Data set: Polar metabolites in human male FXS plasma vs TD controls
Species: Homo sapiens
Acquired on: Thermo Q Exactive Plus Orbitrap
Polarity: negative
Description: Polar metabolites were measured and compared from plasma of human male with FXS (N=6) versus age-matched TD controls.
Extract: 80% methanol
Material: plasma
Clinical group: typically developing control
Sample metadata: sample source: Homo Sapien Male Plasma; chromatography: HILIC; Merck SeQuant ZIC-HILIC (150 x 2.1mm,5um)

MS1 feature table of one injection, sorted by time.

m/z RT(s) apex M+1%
870.588 115 5.0e5 41
293.212 115 4.1e5 -
695.466 115 3.8e5 -
225.168 115 3.7e5 -
209.154 115 3.5e5 -
840.542 115 3.3e5 -
869.575 115 3.0e5 -
249.078 115 2.8e5 -
272.231 115 2.8e5 -
257.183 115 2.5e5 -
228.173 115 2.4e5 -
252.173 115 2.3e5 -
238.194 115 2.2e5 -
409.332 115 2.1e5 -
97.180 115 2.0e5 -
275.195 115 1.9e5 -
243.196 115 1.5e5 -
429.374 115 5.9e5 -
450.368 115 3.8e5 -
673.480 115 2.9e5 -
469.354 115 2.8e5 -
431.317 115 2.6e5 -
513.417 115 2.1e5 -
465.286 115 2.0e5 -
583.256 115 2.0e5 -
234.173 115 1.9e5 -
345.280 115 1.6e5 -
471.348 115 1.1e5 -
175.062 116 8.1e5 -
244.176 116 8.0e5 33
198.078 116 7.2e5 -
149.046 116 5.8e5 -
278.220 116 5.3e5 -
219.168 116 5.0e5 -
146.035 116 4.7e5 -
218.160 116 4.4e5 -
419.317 116 4.0e5 -
280.622 116 3.9e5 -
184.062 116 3.8e5 -
236.096 116 3.7e5 -
255.101 116 3.4e5 -
193.014 116 3.3e5 -
228.089 116 2.7e5 -
220.175 116 2.5e5 -
722.514 116 2.2e5 -
285.207 116 1.8e5 -
335.187 116 1.7e5 -
407.317 116 1.4e5 -
439.343 116 8.6e5 33
466.362 116 7.4e5 -
240.173 116 6.2e5 -
485.385 116 4.3e5 -
609.474 116 3.9e5 -
533.385 116 3.7e5 -
310.838 116 3.4e5 -
417.301 116 2.3e5 -
389.270 116 2.1e5 -
308.840 116 1.7e5 -
436.315 116 1.5e5 -
454.362 116 1.5e5 -
549.381 116 1.3e5 -
697.482 117 6.6e5 50
461.328 117 6.3e5 35
239.165 117 4.7e5 -
433.333 117 4.2e5 29
237.150 117 3.7e5 -
241.072 117 3.6e5 -
457.354 117 3.4e5 -
467.339 117 3.1e5 -
213.186 117 3.1e5 -
490.362 117 3.0e5 -
816.541 117 2.8e5 -
756.555 117 2.4e5 -
766.540 117 2.4e5 -
748.529 117 2.1e5 -
788.546 117 2.0e5 -
515.266 117 1.7e5 -
479.374 117 1.5e5 -
433.296 117 1.3e5 -
459.312 117 1.2e5 -
479.338 118 6.0e5 33
672.470 118 5.6e5 -
238.077 118 5.5e5 -
254.623 118 4.8e5 41
413.201 118 4.6e5 28
227.038 118 4.3e5 -
230.160 118 3.2e5 -
553.411 118 3.0e5 -
505.354 118 3.0e5 -
449.328 118 2.9e5 -
477.322 118 2.6e5 -
425.328 118 2.6e5 -
371.190 118 2.5e5 -
551.396 118 2.4e5 -
455.339 118 2.0e5 -
451.307 118 1.9e5 -
452.347 118 1.9e5 -
259.028 118 1.8e5 -
239.060 118 1.8e5 -
525.380 118 1.8e5 -
487.344 118 1.7e5 -
422.336 118 1.6e5 -
270.208 118 1.4e5 -
395.317 118 1.4e5 -
229.207 118 1.3e5 -
405.301 118 1.3e5 -
423.312 118 1.3e5 -
405.265 118 1.2e5 -
436.352 118 1.1e5 -
527.395 118 1.0e5 -
469.318 118 9.7e4 -
205.159 119 8.5e5 -
352.086 119 7.1e5 22
313.239 119 6.8e5 -
197.154 119 6.3e5 -
195.138 119 5.9e5 -
171.102 119 4.7e5 -
507.369 119 4.5e5 -
435.312 119 4.3e5 -
182.130 119 3.9e5 -
90.952 119 2.1e5 -
750.546 119 2.0e5 -
244.138 119 2.0e5 -
215.165 119 1.8e5 -
393.301 119 1.8e5 -
872.601 119 1.8e5 -
312.837 119 1.6e5 -
365.270 119 6.0e5 30
243.033 119 3.9e5 -
409.296 119 2.2e5 -
411.312 119 1.4e5 -
581.443 119 8.9e4 -
269.140 120 4.5e5 -
231.033 120 3.9e5 -
185.154 120 2.9e5 -
211.133 120 2.3e5 -
742.540 120 2.3e5 -
110.024 120 2.2e5 -
319.264 120 2.0e5 -
226.157 120 2.0e5 -
230.012 120 1.6e5 -
328.162 120 1.6e5 -
223.028 120 1.5e5 -
367.286 120 1.1e5 -
508.373 121 1.9e5 -
363.254 121 1.5e5 -
483.297 121 1.4e5 -
605.443 121 7.4e4 -
179.071 122 4.0e5 -
150.030 122 3.9e5 -
163.076 122 3.1e5 -
735.531 122 2.4e5 -
415.322 122 2.3e5 -
139.050 122 2.2e5 -
212.075 122 1.8e5 -
453.323 122 4.2e5 31
481.281 122 4.2e5 28
256.101 122 4.0e5 -
397.223 122 3.6e5 -
614.456 122 3.1e5 -
221.009 122 3.0e5 -
407.280 122 2.2e5 -
465.322 122 2.1e5 -
487.328 122 1.7e5 -
341.270 122 1.6e5 -
269.013 122 1.6e5 -
512.269 122 1.5e5 -
625.469 122 7.8e4 -
561.416 122 7.5e4 -
183.138 123 6.1e5 -
365.118 123 5.3e5 22
313.120 123 3.9e5 -
761.547 123 3.0e5 -
239.667 123 1.2e5 -
245.067 123 9.4e4 -
278.916 123 9.3e4 -
314.242 123 7.4e4 -
429.301 123 5.1e5 27
588.440 123 2.5e5 -
253.145 123 2.0e5 -
254.013 123 1.2e5 -
157.086 125 7.2e5 -
616.472 125 4.1e5 -
201.022 125 2.7e5 -
213.149 125 2.6e5 -
257.013 125 1.7e5 -
77.968 125 1.5e5 -
395.208 125 3.0e5 20
464.315 125 2.2e5 -
621.305 125 1.5e5 -
497.349 125 1.3e5 -
615.460 125 1.1e5 -
287.140 125 9.5e4 -
433.280 125 8.6e4 -
623.453 125 7.4e4 -
619.289 126 6.5e5 32
183.102 126 4.4e5 -
597.305 126 3.2e5 31
630.342 126 1.7e5 -
617.475 126 1.6e5 -
457.318 126 1.4e5 -
642.487 126 1.2e5 -
267.160 126 1.1e5 -
353.270 126 1.0e5 -
377.270 126 7.6e4 -
193.123 127 7.9e5 -
124.050 127 7.4e5 -
165.040 127 6.9e5 -
449.255 127 6.3e5 37
86.023 127 5.2e5 -
763.562 127 5.2e5 45
95.024 127 4.1e5 -
283.028 127 3.6e5 -
595.289 127 3.6e5 36
135.055 127 3.3e5 -
97.039 127 2.8e5 -
149.096 127 2.5e5 -
177.091 127 2.4e5 -
96.055 127 2.3e5 -
120.019 127 2.1e5 -
127.050 127 1.9e5 -
218.012 127 1.6e5 -
566.347 127 1.5e5 -
223.073 127 1.1e5 -
325.239 127 9.1e4 -
501.282 128 7.4e5 -
385.169 128 7.2e5 -
498.291 128 6.2e5 -
522.357 128 6.1e5 40
499.292 128 4.9e5 26
628.326 128 4.0e5 35
526.295 128 2.4e5 -
599.321 128 2.1e5 -
255.066 128 2.1e5 -
483.252 128 2.0e5 47
497.275 128 1.9e5 -
498.263 128 1.8e5 -
542.327 128 1.8e5 -
339.254 128 1.8e5 -
481.236 128 1.3e5 -
462.299 128 1.3e5 -
503.322 128 1.2e5 -
528.311 128 1.1e5 -
610.373 128 9.6e4 -
472.292 128 8.3e4 -
463.284 129 7.3e5 -
245.012 129 6.5e5 10
191.107 129 6.4e5 -
165.091 129 5.6e5 -
225.069 129 4.7e5 -
502.296 129 3.4e5 50
568.363 129 3.0e5 -
492.310 129 2.6e5 46
202.090 129 1.8e5 -
460.292 129 1.4e5 -
289.102 129 1.3e5 -
457.236 129 7.2e5 23
520.342 129 3.9e5 39
436.283 129 3.9e5 -
423.252 129 3.4e5 -
508.341 129 3.2e5 32
413.218 129 2.9e5 29
333.092 129 2.2e5 -
506.326 129 2.1e5 -
492.250 129 2.1e5 28
496.281 129 1.9e5 -
258.118 129 1.2e5 -
329.234 129 1.1e5 -
544.342 129 1.1e5 -
485.267 129 1.0e5 -
517.245 129 8.9e4 -
461.268 130 5.9e5 28
192.048 130 4.5e5 -
387.185 130 2.9e5 -
155.070 130 2.3e5 -
216.033 130 2.1e5 -
602.310 130 1.8e5 -
386.172 130 1.7e5 -
742.540 130 1.4e5 -
570.342 130 7.3e5 32
504.310 130 4.9e5 32
550.316 130 4.5e5 25
555.342 130 3.8e5 -
564.331 130 3.8e5 33
578.310 130 3.2e5 -
474.263 130 2.3e5 -
579.342 130 2.1e5 -
490.295 130 2.0e5 32
337.239 130 1.1e5 -
569.366 130 1.1e5 -
393.242 130 1.1e5 -
455.219 130 1.0e5 -
583.371 130 8.6e4 -
538.316 130 8.4e4 -
357.265 130 8.0e4 -
537.332 130 7.2e4 -
152.995 132 8.7e5 -
78.958 132 8.3e5 -
468.250 132 7.4e5 22
159.102 132 4.5e5 -
225.059 132 4.2e5 26
180.019 132 3.7e5 -
904.570 132 2.1e5 -
431.219 132 2.0e5 -
928.571 132 1.8e5 -
209.118 132 1.6e5 -
446.291 132 1.3e5 -
273.135 132 1.0e5 -
327.160 132 8.5e4 -
242.997 132 4.4e5 -
488.279 132 3.2e5 33
419.257 132 2.3e5 -
526.315 132 7.9e4 -
603.314 132 7.6e4 -
554.311 133 8.5e5 -
152.001 133 2.9e5 -
179.034 133 7.6e4 -
395.221 133 2.7e5 24
542.346 133 1.5e5 -
568.327 133 1.1e5 -
579.314 133 1.0e5 -
421.237 133 9.9e4 -
343.132 133 8.9e4 -
547.183 133 7.9e4 -
395.257 133 7.8e4 -
542.310 134 5.5e5 -
245.049 134 4.7e5 -
213.089 134 3.9e5 -
200.129 134 3.4e5 -
465.250 134 2.4e5 -
107.049 134 2.3e5 -
299.186 134 1.2e5 -
282.111 134 8.0e4 -
227.129 134 7.3e4 -
233.012 135 7.0e5 -
407.221 135 4.9e5 21
439.198 135 4.6e5 25
555.315 135 3.2e5 -
229.108 135 2.6e5 -
240.981 135 2.3e5 -
521.385 135 1.4e5 -
273.008 135 9.9e4 -
204.981 136 5.8e5 -
109.028 136 5.5e5 -
135.008 136 3.8e5 -
309.207 136 2.3e5 -
288.620 136 2.2e5 -
79.956 136 1.5e5 -
231.051 136 1.3e5 -
331.130 136 1.1e5 -
230.013 136 7.3e4 -
381.205 136 4.9e5 20
237.077 136 1.6e5 -
543.313 136 1.5e5 -
372.112 136 1.1e5 -
466.294 136 1.0e5 -
349.239 136 7.2e4 -
291.125 137 5.2e5 44
242.176 137 4.6e5 18
246.075 137 3.9e5 25
190.050 137 2.3e5 -
200.057 137 1.5e5 -
148.062 137 1.4e5 -
136.039 137 1.3e5 -
204.088 137 1.1e5 -
277.156 137 1.0e5 -
84.942 137 7.7e4 -
583.257 138 4.0e5 35
401.146 138 1.0e5 -
466.253 138 7.9e4 -
304.236 138 7.4e4 -
335.223 138 7.0e4 -
287.023 139 7.8e5 11
129.091 139 7.1e5 -
202.017 139 6.3e5 -
108.019 139 3.4e5 -
123.019 139 2.6e5 -
200.094 139 2.5e5 -
111.055 139 2.3e5 -
164.046 139 2.3e5 -
165.077 139 2.1e5 -
150.030 139 2.0e5 -
89.013 139 2.0e5 -
156.056 139 2.0e5 -
120.019 139 1.9e5 -
147.030 139 1.8e5 -
229.144 139 1.7e5 -
162.078 139 1.7e5 -
191.093 139 1.6e5 -
166.061 139 1.5e5 -
151.062 139 1.4e5 -
191.057 139 1.4e5 -
155.035 139 1.4e5 -
110.043 139 1.4e5 -
178.061 139 1.2e5 -
221.104 139 1.2e5 -
343.213 139 1.2e5 -
188.057 139 1.2e5 -
162.030 139 1.1e5 -
176.046 139 1.1e5 -
